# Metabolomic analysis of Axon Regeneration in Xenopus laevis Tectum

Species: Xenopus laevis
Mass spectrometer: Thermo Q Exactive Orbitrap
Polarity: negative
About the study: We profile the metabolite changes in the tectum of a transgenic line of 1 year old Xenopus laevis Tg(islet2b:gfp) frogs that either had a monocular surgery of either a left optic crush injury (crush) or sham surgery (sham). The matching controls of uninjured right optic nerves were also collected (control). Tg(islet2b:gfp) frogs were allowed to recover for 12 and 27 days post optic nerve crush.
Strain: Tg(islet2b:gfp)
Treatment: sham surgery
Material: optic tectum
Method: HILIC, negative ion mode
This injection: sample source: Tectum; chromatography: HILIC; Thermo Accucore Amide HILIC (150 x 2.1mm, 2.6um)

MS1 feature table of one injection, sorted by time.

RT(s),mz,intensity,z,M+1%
776,102.956,5.9e3,-,-
776,107.993,5.1e3,-,-
778,82.971,4.5e4,-,-
778,207.836,4.4e4,-,-
778,259.816,3.1e4,-,-
778,180.972,3.1e4,-,-
778,441.682,2.9e4,-,-
778,439.685,2.7e4,-,-
778,92.006,2.5e4,-,-
778,128.959,2.3e4,-,-
778,223.849,1.8e4,-,-
778,127.000,1.7e4,-,-
778,209.833,1.6e4,-,-
778,248.961,1.5e4,-,-
778,92.927,1.4e4,-,-
778,119.034,1.4e4,-,-
778,437.688,1.2e4,-,-
778,158.846,1.1e4,-,-
778,93.007,1.0e4,-,-
778,194.988,8.3e3,-,-
778,219.097,8.2e3,-,-
778,163.839,8.2e3,-,-
778,94.989,8.1e3,-,-
778,174.955,8.0e3,-,-
778,187.860,7.5e3,-,-
778,188.897,7.4e3,-,-
778,129.975,6.4e3,-,-
778,222.080,5.9e3,-,-
778,197.812,5.6e3,-,-
778,316.948,5.5e3,-,-
778,170.944,5.4e3,-,-
778,166.832,5.4e3,-,-
778,196.947,5.4e3,-,-
778,264.935,5.0e3,-,-
778,188.971,4.6e3,-,-
778,169.873,4.2e3,-,-
778,287.085,4.1e3,-,-
778,170.870,3.3e3,-,-
778,88.003,3.0e3,-,-
778,344.979,2.8e3,-,-
778,105.959,2.4e3,-,-
778,195.804,2.4e3,-,-
778,89.023,2.4e3,-,-
778,241.758,2.1e3,-,-
778,256.920,1.9e3,-,-
778,87.725,1.9e3,-,-
778,183.889,1.6e3,-,-
781,789.579,1.5e3,-,-
782,469.713,6.3e3,-,-
782,445.676,6.3e3,-,-
782,192.928,1.2e3,-,-
784,164.835,4.0e4,-,-
784,134.864,3.9e4,-,-
784,221.852,3.6e4,-,-
784,259.816,2.6e4,-,-
784,186.103,9.5e3,-,-
784,248.961,9.4e3,-,-
784,140.912,8.9e3,-,-
784,119.946,6.9e3,-,-
784,134.894,5.7e3,-,-
784,182.022,5.5e3,-,-
784,138.859,3.5e3,-,-
784,189.861,1.3e3,-,-
784,91.876,1.1e3,-,-
785,188.897,7.5e3,-,-
786,105.018,3.4e4,-,-
787,94.924,6.9e3,-,-
787,91.001,6.1e3,-,-
790,134.864,4.3e4,-,-
790,259.817,3.2e4,-,-
790,180.972,2.3e4,-,-
790,128.959,2.0e4,-,-
790,223.849,1.9e4,-,-
790,257.053,9.9e3,-,-
790,158.846,9.8e3,-,-
790,197.803,8.0e3,-,-
790,177.844,7.6e3,-,-
790,194.988,7.3e3,-,-
790,182.022,6.9e3,-,-
790,195.806,6.3e3,-,-
790,236.087,5.6e3,-,-
790,173.084,5.3e3,-,-
790,155.873,4.9e3,-,-
790,471.710,4.7e3,-,-
790,152.883,4.3e3,-,-
790,166.832,4.2e3,-,-
790,259.050,3.8e3,-,-
790,265.851,3.5e3,-,-
790,281.864,3.5e3,-,-
790,199.799,3.5e3,-,-
790,150.886,3.5e3,-,-
790,164.927,3.4e3,-,-
790,163.846,3.2e3,-,-
790,150.941,3.2e3,-,-
790,179.902,2.7e3,-,-
790,163.988,2.3e3,-,-
790,447.673,2.3e3,-,-
790,252.109,2.2e3,-,-
790,160.839,2.1e3,-,-
790,340.684,1.9e3,-,-
790,238.093,1.9e3,-,-
790,222.854,1.7e3,-,-
792,142.909,7.2e3,-,-
792,119.946,7.0e3,-,-
792,256.822,6.8e3,-,-
792,136.861,6.5e3,-,-
792,163.838,6.1e3,-,-
792,253.827,5.6e3,-,-
792,383.158,5.4e3,-,-
792,467.716,5.4e3,-,-
792,258.819,5.4e3,-,-
792,118.930,5.0e3,-,-
792,262.976,4.3e3,-,-
792,316.948,4.2e3,-,-
792,167.836,3.5e3,-,-
792,206.013,3.1e3,-,-
792,169.833,2.7e3,-,-
792,298.097,2.7e3,-,-
792,172.091,2.3e3,-,-
792,169.928,2.2e3,-,-
792,284.081,2.1e3,-,-
792,157.862,2.0e3,-,-
792,233.918,1.3e3,-,-
793,134.864,2.9e4,-,-
793,127.000,1.7e4,-,-
793,443.679,1.5e4,-,-
793,136.862,1.5e4,-,-
793,214.135,8.2e3,-,-
793,421.227,7.9e3,-,-
793,203.844,2.7e3,-,-
793,789.546,2.7e3,-,-
793,156.056,2.3e3,-,-
793,339.200,2.1e3,-,-
793,135.075,1.6e3,-,-
793,220.856,1.5e3,-,-
793,224.077,1.5e3,-,-
795,87.731,1.2e3,-,-
796,164.836,1.8e4,-,-
796,94.989,8.1e3,-,-
796,156.886,2.2e3,-,-
796,87.732,1.6e3,-,-
796,116.971,1.3e3,-,-
797,221.852,2.7e4,-,-
797,439.685,2.6e4,-,-
797,441.682,2.2e4,-,-
797,259.817,2.0e4,-,-
797,196.811,1.5e4,-,-
797,248.961,9.3e3,-,-
797,413.650,5.5e3,-,-
797,170.944,5.4e3,-,-
797,411.653,4.7e3,-,-
797,418.606,1.9e3,-,-
797,416.609,1.7e3,-,-
797,240.929,1.5e3,-,-
798,80.973,2.8e3,-,-
799,228.994,5.9e3,-,-
799,415.647,3.9e3,-,-
799,104.953,3.5e3,-,-
799,171.870,2.3e3,-,-
799,87.728,2.1e3,-,-
799,417.644,1.6e3,-,-
799,144.906,1.5e3,-,-
799,105.959,1.3e3,-,-
800,219.855,4.2e4,-,-
800,205.839,3.9e4,-,-
800,134.864,3.9e4,-,-
800,235.084,3.8e4,-,-
800,207.836,3.8e4,-,-
800,134.865,2.4e4,-,-
800,164.835,2.1e4,-,-
800,161.841,1.8e4,-,-
800,136.862,1.7e4,-,-
800,180.972,1.7e4,-,-
800,159.844,1.7e4,-,-
800,381.161,1.4e4,-,-
800,209.833,1.3e4,-,-
800,140.912,1.2e4,-,-
800,186.103,1.2e4,-,-
800,188.897,1.1e4,-,-
800,162.842,1.1e4,-,-
800,164.839,1.0e4,-,-
800,203.799,1.0e4,-,-
800,148.007,9.8e3,-,-
800,134.894,9.7e3,-,-
800,127.000,9.1e3,-,-
800,214.135,8.2e3,-,-
800,200.119,7.6e3,-,-
800,190.894,7.2e3,-,-
800,182.022,7.1e3,-,-
800,421.227,7.1e3,-,-
800,116.927,7.0e3,-,-
800,144.923,6.7e3,-,-
800,163.839,6.2e3,-,-
800,123.901,5.8e3,-,-
800,383.158,5.2e3,-,-
800,250.112,5.0e3,-,-
800,129.975,4.9e3,-,-
800,153.868,4.2e3,-,-
800,146.965,4.1e3,-,-
800,279.867,2.8e3,-,-
800,121.943,2.6e3,-,-
800,270.065,2.4e3,-,-
800,215.138,2.2e3,-,-
800,115.003,2.2e3,-,-
800,172.941,2.1e3,-,-
800,238.093,1.9e3,-,-
800,245.947,1.9e3,-,-
800,87.725,1.9e3,-,-
800,168.831,1.8e3,-,-
800,220.814,1.6e3,-,-
800,153.991,1.5e3,-,-
803,789.533,1.7e3,-,-
804,164.836,8.9e3,-,-
804,134.894,5.1e3,-,-
807,96.986,3.7e3,-,-
807,432.583,2.0e3,-,-
807,91.026,1.7e3,-,-
810,128.959,2.6e4,-,-
810,164.835,2.0e4,-,-
810,92.927,2.0e4,-,-
810,119.034,1.7e4,-,-
810,196.811,1.6e4,-,-
810,102.956,1.6e4,-,-
810,94.924,1.2e4,-,-
810,164.839,9.9e3,-,-
810,469.713,6.8e3,-,-
810,118.930,6.2e3,-,-
810,253.827,5.2e3,-,-
810,174.094,2.5e3,-,-
810,96.921,2.4e3,-,-
810,434.580,2.3e3,-,-
810,145.949,2.2e3,-,-
810,409.657,2.0e3,-,-
810,119.997,1.6e3,-,-
810,119.993,1.3e3,-,-
810,342.681,1.2e3,-,-
812,134.864,3.5e4,-,-
812,164.836,1.3e4,-,-
812,200.119,7.7e3,-,-
812,129.975,6.8e3,-,-
812,136.861,5.9e3,-,-
812,197.038,3.4e3,-,-
812,259.050,2.6e3,-,-
812,789.565,2.4e3,-,-
812,298.097,2.3e3,-,-
813,180.972,2.6e4,-,-
813,439.685,1.7e4,-,-
813,136.862,1.6e4,-,-
813,248.961,1.4e4,-,-
813,127.000,1.4e4,-,-
813,421.227,1.2e4,1,22
813,316.948,5.7e3,-,-
813,262.976,5.5e3,-,-
813,264.935,3.9e3,-,-
813,332.922,2.9e3,-,-
813,87.731,2.1e3,-,-
815,221.852,4.4e4,-,-
815,207.836,4.0e4,-,-
815,198.808,2.5e4,-,-
815,196.811,1.8e4,-,-
815,200.805,1.4e4,-,-
815,223.849,1.3e4,-,-
815,140.912,1.1e4,-,-
815,134.894,1.0e4,-,-
815,102.956,7.4e3,-,-
815,144.923,6.0e3,-,-
815,179.841,5.8e3,-,-
815,222.080,5.1e3,-,-
815,125.899,4.2e3,-,-
815,150.941,4.1e3,-,-
815,146.965,4.0e3,-,-
815,136.891,3.7e3,-,-
815,282.067,2.5e3,-,-
815,115.920,2.4e3,-,-
815,497.727,1.7e3,-,-
815,417.645,1.6e3,-,-
815,186.918,1.5e3,-,-
815,220.814,1.4e3,-,-
815,260.816,1.3e3,-,-
815,195.802,1.2e3,-,-
815,201.032,1.2e3,-,-
818,499.724,1.5e3,-,-
821,258.047,2.9e4,-,-
821,164.835,2.5e4,-,-
821,441.682,2.4e4,-,-
821,259.816,2.3e4,-,-
821,161.841,2.2e4,-,-
821,439.685,2.1e4,-,-
821,209.833,1.8e4,-,-
821,134.894,1.2e4,-,-
821,186.103,1.0e4,-,-
821,182.022,9.3e3,-,-
821,467.716,6.6e3,-,-
821,236.096,5.5e3,-,-
821,163.988,3.5e3,-,-
821,231.071,2.8e3,-,-
821,252.109,2.2e3,-,-
821,192.051,2.2e3,-,-
821,115.003,2.1e3,-,-
821,789.532,2.1e3,-,-
821,154.898,1.7e3,-,-
821,146.031,1.7e3,-,-
821,215.138,1.6e3,-,-
821,87.727,1.5e3,-,-
821,186.864,1.4e3,-,-
823,280.070,5.7e3,-,-
823,96.986,5.6e3,-,-
823,108.901,5.0e3,-,-
823,278.073,4.5e3,-,-
823,130.956,3.4e3,-,-
823,75.007,1.9e3,-,-
823,258.991,1.6e3,-,-
823,238.093,1.5e3,-,-
823,158.883,1.4e3,-,-
823,142.896,1.3e3,-,-
826,219.855,4.4e4,-,-
826,92.006,3.7e4,-,-
826,128.959,2.6e4,-,-
826,92.927,2.3e4,-,-
826,102.956,1.9e4,-,-
826,94.924,1.6e4,-,-
826,94.989,1.5e4,-,-
826,107.993,1.3e4,-,-
826,116.003,1.0e4,-,-
826,127.000,7.5e3,-,-
826,89.023,3.4e3,-,-
826,240.005,1.8e3,-,-
826,222.853,1.3e3,-,-
828,87.725,2.2e3,-,-
828,224.077,1.9e3,-,-
831,164.835,2.8e4,-,-
831,443.679,1.4e4,-,-
831,164.838,1.1e4,-,-
831,121.943,3.8e3,-,-
831,166.832,2.8e3,-,-
831,789.502,1.3e3,-,-
833,203.844,3.8e3,-,-
833,181.837,3.4e3,-,-
833,254.997,3.4e3,-,-
833,220.814,2.1e3,-,-
833,87.727,2.1e3,-,-
833,192.891,1.2e3,-,-
835,128.959,4.5e4,-,-
835,82.971,4.4e4,-,-
835,136.862,3.7e4,-,-
835,421.227,3.5e4,1,21
835,119.034,3.5e4,-,-
835,248.961,3.4e4,-,-
835,258.047,3.0e4,-,-
835,209.068,2.8e4,-,-
835,127.000,2.8e4,-,-
835,164.835,2.7e4,-,-
835,259.817,2.6e4,-,-
835,159.844,2.3e4,-,-
835,161.841,2.3e4,-,-
835,439.685,2.3e4,-,-
835,441.682,2.2e4,-,-
835,209.833,2.1e4,-,-
835,223.849,1.9e4,-,-
835,148.007,1.7e4,-,-
835,123.901,1.7e4,-,-
835,381.160,1.7e4,-,-
835,286.081,1.7e4,-,-
835,134.894,1.6e4,-,-
835,164.839,1.6e4,-,-
835,129.975,1.5e4,-,-
835,316.948,1.4e4,-,-
835,136.861,1.4e4,-,-
835,119.946,1.4e4,-,-
835,140.912,1.4e4,-,-
835,158.990,1.2e4,-,-
835,196.947,1.2e4,-,-
835,186.103,1.1e4,-,-
835,170.944,1.1e4,-,-
835,116.927,1.1e4,-,-
835,200.119,1.1e4,-,-
835,214.135,1.1e4,-,-
835,167.931,1.0e4,-,-
835,330.964,9.7e3,-,-
835,211.065,9.3e3,-,-
835,137.008,9.2e3,-,-
835,437.688,8.8e3,-,-
835,108.901,8.7e3,-,-
835,262.976,8.6e3,-,-
835,118.930,8.6e3,-,-
835,155.873,8.6e3,-,-
835,194.988,8.5e3,-,-
835,264.935,8.4e3,-,-
835,238.932,8.4e3,-,-
835,177.844,8.3e3,-,-
835,144.923,8.3e3,-,-
835,104.953,7.8e3,-,-
835,325.185,7.6e3,-,-
835,163.839,7.6e3,-,-
835,413.650,7.4e3,-,-
835,146.965,7.4e3,-,-
835,219.097,7.3e3,-,-
835,125.899,7.1e3,-,-
835,138.859,7.1e3,-,-
835,166.915,6.9e3,-,-
